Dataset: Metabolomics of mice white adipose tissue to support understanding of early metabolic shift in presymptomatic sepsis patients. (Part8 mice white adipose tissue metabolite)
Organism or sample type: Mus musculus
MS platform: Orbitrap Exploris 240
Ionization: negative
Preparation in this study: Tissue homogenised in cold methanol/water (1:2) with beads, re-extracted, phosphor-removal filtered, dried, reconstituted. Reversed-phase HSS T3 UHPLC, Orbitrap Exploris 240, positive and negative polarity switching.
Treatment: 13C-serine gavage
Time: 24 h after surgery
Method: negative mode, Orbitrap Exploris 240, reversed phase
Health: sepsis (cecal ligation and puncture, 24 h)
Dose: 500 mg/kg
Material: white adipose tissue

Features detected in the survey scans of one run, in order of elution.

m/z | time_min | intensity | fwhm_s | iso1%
210.884 | 5.77 | 4.8e4 | 28 | -
212.882 | 5.77 | 4.5e4 | 16 | -
593.310 | 5.79 | 1.3e5 | 3 | -
421.209 | 5.79 | 1.0e5 | 3 | -
358.198 | 5.79 | 9.5e4 | 3 | -
290.115 | 5.79 | 6.1e4 | 2 | -
403.068 | 5.79 | 5.1e4 | 3 | -
272.024 | 5.80 | 3.3e5 | 3 | -
102.949 | 5.80 | 3.3e5 | 18 | -
281.099 | 5.80 | 2.9e5 | 3 | -
259.130 | 5.80 | 2.6e5 | 3 | -
318.029 | 5.80 | 2.6e5 | 3 | -
155.874 | 5.80 | 2.3e5 | 29 | -
288.067 | 5.80 | 2.0e5 | 3 | -
417.953 | 5.80 | 1.5e5 | 3 | -
380.942 | 5.80 | 1.5e5 | 3 | -
254.080 | 5.80 | 1.4e5 | 3 | -
329.998 | 5.80 | 1.3e5 | 3 | -
286.091 | 5.80 | 1.3e5 | 3 | -
378.945 | 5.80 | 1.1e5 | 3 | -
244.100 | 5.80 | 1.0e5 | 3 | -
380.183 | 5.80 | 9.4e4 | 3 | -
146.082 | 5.80 | 8.8e4 | 3 | -
407.924 | 5.80 | 8.3e4 | 3 | -
301.026 | 5.80 | 8.1e4 | 2 | -
402.980 | 5.80 | 8.0e4 | 3 | -
346.962 | 5.80 | 7.1e4 | 3 | -
330.167 | 5.80 | 7.1e4 | 4 | -
353.967 | 5.80 | 6.8e4 | 3 | -
416.944 | 5.80 | 5.2e4 | 2 | -
219.101 | 5.80 | 5.2e4 | 3 | -
355.965 | 5.80 | 5.1e4 | 3 | -
242.062 | 5.80 | 4.9e4 | 3 | -
159.869 | 5.80 | 4.7e4 | 28 | -
340.973 | 5.80 | 4.6e4 | 3 | -
288.157 | 5.80 | 4.5e4 | 3 | -
543.108 | 5.81 | 1.6e5 | 3 | -
507.131 | 5.81 | 1.5e5 | 3 | -
304.996 | 5.81 | 1.4e5 | 3 | -
386.016 | 5.81 | 1.0e5 | 3 | -
589.285 | 5.81 | 9.8e4 | 3 | -
380.031 | 5.81 | 9.8e4 | 3 | -
350.172 | 5.81 | 9.0e4 | 3 | -
335.018 | 5.81 | 8.8e4 | 3 | -
366.982 | 5.81 | 8.5e4 | 3 | -
370.994 | 5.81 | 8.2e4 | 3 | 30
331.006 | 5.81 | 7.5e4 | 3 | -
385.008 | 5.81 | 6.8e4 | 4 | -
367.002 | 5.81 | 6.8e4 | 3 | -
313.026 | 5.81 | 6.5e4 | 3 | -
351.970 | 5.81 | 5.9e4 | 3 | -
365.974 | 5.81 | 5.7e4 | 4 | -
359.974 | 5.81 | 5.7e4 | 3 | -
269.020 | 5.81 | 5.1e4 | 3 | -
596.293 | 5.81 | 4.5e4 | 3 | -
371.948 | 5.81 | 4.5e4 | 3 | -
377.183 | 5.82 | 1.9e5 | 3 | 21
157.872 | 5.82 | 1.4e5 | 29 | -
370.002 | 5.82 | 8.1e4 | 3 | -
230.997 | 5.82 | 5.5e4 | 4 | -
318.116 | 5.82 | 4.7e4 | 4 | -
204.124 | 5.83 | 1.2e5 | 3 | -
374.981 | 5.83 | 5.3e4 | 2 | -
272.162 | 5.83 | 4.9e4 | 2 | -
240.101 | 5.83 | 4.7e4 | 3 | -
392.035 | 5.83 | 4.5e4 | 3 | -
205.840 | 5.84 | 1.5e5 | 10 | -
197.902 | 5.84 | 1.3e5 | 16 | -
286.177 | 5.84 | 1.2e5 | 4 | -
332.031 | 5.84 | 8.5e4 | 3 | -
219.863 | 5.84 | 7.3e4 | 13 | -
129.867 | 5.84 | 5.9e4 | 14 | -
245.114 | 5.85 | 1.5e5 | 3 | -
366.015 | 5.85 | 1.0e5 | 3 | -
355.987 | 5.85 | 9.7e4 | 3 | -
227.104 | 5.85 | 6.3e4 | 3 | -
275.880 | 5.85 | 6.0e4 | 15 | -
170.871 | 5.86 | 2.8e5 | 46 | -
327.986 | 5.86 | 2.1e5 | 3 | -
338.015 | 5.86 | 1.9e5 | 3 | -
183.848 | 5.86 | 1.8e5 | 34 | -
300.042 | 5.86 | 1.1e5 | 3 | -
326.997 | 5.86 | 8.4e4 | 3 | -
595.358 | 5.86 | 8.3e4 | 3 | -
290.013 | 5.86 | 7.9e4 | 2 | -
318.149 | 5.86 | 6.8e4 | 2 | -
269.112 | 5.86 | 6.6e4 | 3 | -
446.979 | 5.86 | 6.3e4 | 3 | -
343.198 | 5.86 | 5.7e4 | 3 | -
344.182 | 5.86 | 5.3e4 | 3 | -
130.087 | 5.86 | 4.6e4 | 3 | -
301.050 | 5.87 | 1.2e5 | 3 | -
291.021 | 5.87 | 9.1e4 | 3 | -
414.034 | 5.87 | 5.5e4 | 3 | -
305.081 | 5.87 | 5.1e4 | 3 | -
92.920 | 5.89 | 7.8e4 | 85 | -
321.985 | 5.89 | 5.4e4 | 3 | -
332.013 | 5.89 | 4.4e4 | 3 | -
330.052 | 5.90 | 2.3e5 | 3 | -
320.023 | 5.90 | 2.2e5 | 3 | -
356.000 | 5.90 | 1.1e5 | 3 | -
304.130 | 5.90 | 1.0e5 | 3 | -
345.128 | 5.90 | 9.9e4 | 3 | -
322.020 | 5.90 | 8.5e4 | 3 | -
357.997 | 5.90 | 6.6e4 | 3 | -
331.060 | 5.90 | 5.7e4 | 3 | -
500.284 | 5.90 | 4.6e4 | 3 | -
657.809 | 5.90 | 4.3e4 | 3 | 89
126.881 | 5.91 | 2.9e5 | 25 | -
193.877 | 5.91 | 1.0e5 | 13 | -
277.086 | 5.91 | 9.4e4 | 3 | -
149.887 | 5.91 | 9.1e4 | 40 | -
279.084 | 5.92 | 1.9e5 | 3 | -
318.110 | 5.92 | 1.1e5 | 3 | -
387.189 | 5.92 | 7.5e4 | 3 | -
243.890 | 5.92 | 6.9e4 | 21 | -
236.930 | 5.92 | 6.4e4 | 50 | -
238.875 | 5.92 | 5.9e4 | 22 | -
248.904 | 5.92 | 5.6e4 | 20 | -
424.007 | 5.92 | 5.3e4 | 3 | -
542.241 | 5.93 | 4.9e4 | 3 | -
343.130 | 5.94 | 1.7e5 | 3 | -
534.232 | 5.94 | 8.9e4 | 3 | -
311.107 | 5.95 | 2.1e5 | 4 | 17
391.210 | 5.95 | 1.8e5 | 3 | -
364.049 | 5.95 | 1.5e5 | 3 | -
374.078 | 5.95 | 1.5e5 | 3 | -
354.020 | 5.95 | 8.1e4 | 3 | -
308.966 | 5.95 | 7.5e4 | 3 | -
356.018 | 5.95 | 5.8e4 | 3 | -
412.220 | 5.96 | 3.3e5 | 3 | -
93.035 | 5.96 | 2.7e5 | 3 | -
257.969 | 5.96 | 7.8e4 | 3 | -
173.991 | 5.96 | 7.1e4 | 3 | -
286.177 | 5.96 | 6.6e4 | 3 | -
421.209 | 5.96 | 5.7e4 | 3 | -
422.157 | 5.96 | 4.6e4 | 3 | -
102.949 | 5.98 | 3.0e5 | 7 | -
538.165 | 5.98 | 6.8e4 | 3 | -
422.193 | 5.98 | 4.5e4 | 3 | -
241.119 | 5.99 | 1.1e5 | 3 | -
358.047 | 5.99 | 1.1e5 | 3 | -
373.123 | 5.99 | 9.8e4 | 3 | -
313.049 | 5.99 | 9.7e4 | 3 | -
358.198 | 5.99 | 9.5e4 | 3 | -
281.112 | 5.99 | 8.0e4 | 3 | -
707.841 | 5.99 | 7.6e4 | 3 | 66
332.146 | 5.99 | 7.4e4 | 3 | -
348.018 | 5.99 | 6.7e4 | 3 | -
865.383 | 5.99 | 6.1e4 | 3 | 56
383.995 | 5.99 | 5.3e4 | 2 | -
330.204 | 6.00 | 1.1e5 | 3 | -
267.081 | 6.01 | 1.6e5 | 3 | -
355.969 | 6.01 | 8.5e4 | 2 | -
393.943 | 6.01 | 5.9e4 | 3 | -
365.998 | 6.01 | 5.7e4 | 3 | -
117.056 | 6.01 | 5.0e4 | 5 | -
130.087 | 6.02 | 8.6e4 | 3 | -
267.096 | 6.02 | 5.5e4 | 2 | -
345.039 | 6.02 | 4.6e4 | 3 | -
300.193 | 6.03 | 2.9e5 | 3 | 15
414.186 | 6.03 | 1.5e5 | 3 | 20
332.126 | 6.03 | 1.0e5 | 3 | -
651.782 | 6.03 | 7.3e4 | 3 | 89
304.134 | 6.03 | 4.6e4 | 3 | -
227.997 | 6.04 | 1.1e5 | 3 | -
138.907 | 6.04 | 1.1e5 | 85 | -
343.198 | 6.04 | 4.4e4 | 3 | -
227.140 | 6.05 | 1.3e5 | 15 | -
350.172 | 6.05 | 7.4e4 | 3 | -
357.962 | 6.05 | 4.7e4 | 3 | -
129.056 | 6.07 | 2.4e5 | 4 | -
350.021 | 6.07 | 1.6e5 | 3 | -
321.985 | 6.07 | 1.2e5 | 3 | -
332.014 | 6.07 | 9.4e4 | 3 | -
318.167 | 6.07 | 9.3e4 | 3 | -
347.089 | 6.07 | 8.2e4 | 3 | -
357.214 | 6.07 | 6.7e4 | 3 | -
373.173 | 6.07 | 5.4e4 | 4 | -
351.028 | 6.07 | 5.2e4 | 3 | -
473.187 | 6.07 | 4.7e4 | 3 | -
199.109 | 6.07 | 4.6e4 | 3 | -
428.045 | 6.07 | 4.5e4 | 3 | -
348.160 | 6.08 | 2.0e5 | 3 | -
467.263 | 6.08 | 1.8e5 | 3 | -
339.992 | 6.08 | 1.3e5 | 3 | -
365.097 | 6.08 | 1.1e5 | 3 | -
730.792 | 6.08 | 1.1e5 | 3 | -
422.193 | 6.08 | 8.9e4 | 3 | -
375.969 | 6.08 | 6.4e4 | 3 | -
462.153 | 6.08 | 6.4e4 | 3 | -
714.823 | 6.08 | 6.3e4 | 3 | 78
440.251 | 6.08 | 4.8e4 | 3 | -
423.037 | 6.09 | 1.1e5 | 3 | -
334.144 | 6.09 | 6.0e4 | 3 | -
171.012 | 6.10 | 2.3e5 | 3 | -
318.149 | 6.10 | 1.3e5 | 3 | -
428.252 | 6.10 | 7.9e4 | 3 | -
316.188 | 6.10 | 7.1e4 | 3 | -
432.143 | 6.10 | 5.3e4 | 3 | -
